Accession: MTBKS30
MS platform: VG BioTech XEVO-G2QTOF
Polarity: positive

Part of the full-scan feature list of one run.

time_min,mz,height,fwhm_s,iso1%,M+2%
0.93,165.072,1.4e2,10,-,-
0.95,174.110,5.8e2,6,-,-
0.95,99.044,5.7e2,6,-,-
0.95,289.092,5.6e2,6,-,-
0.95,217.118,4.5e2,9,-,-
0.95,645.156,4.0e2,5,-,-
0.95,366.113,3.9e2,5,-,-
0.95,263.050,3.8e2,8,-,-
0.95,121.027,3.6e2,6,-,-
0.95,168.064,3.4e2,7,-,-
0.95,182.082,3.1e2,10,-,-
0.95,199.108,2.7e2,5,-,-
0.95,70.064,2.6e2,5,-,-
0.95,361.053,2.5e2,5,-,-
0.95,177.040,2.4e2,5,-,-
0.95,723.185,2.3e2,11,-,-
0.95,87.044,1.9e2,12,-,-
0.95,288.141,1.2e2,7,-,-
0.96,206.104,4.8e2,10,-,-
0.96,101.060,4.5e2,4,-,-
0.96,158.117,4.4e2,8,-,-
0.96,186.073,4.4e2,12,-,-
0.96,128.070,4.0e2,6,-,-
0.96,183.069,3.7e2,4,-,-
0.96,162.077,3.6e2,3,-,-
0.96,215.137,3.6e2,3,-,-
0.96,137.080,3.5e2,5,-,-
0.96,200.162,3.0e2,8,-,-
0.96,223.057,1.9e2,7,-,-
0.96,360.144,1.8e2,10,-,-
0.96,135.064,1.8e2,7,-,-
0.96,136.076,1.7e2,7,-,-
0.96,300.113,1.7e2,6,-,-
0.96,423.078,1.6e2,5,-,-
0.96,207.052,1.6e2,7,-,-
0.96,220.118,1.6e2,6,-,-
0.96,400.120,1.6e2,5,-,-
0.96,339.082,1.4e2,8,-,-
0.96,151.039,1.3e2,13,-,-
0.96,429.929,1.2e2,10,-,-
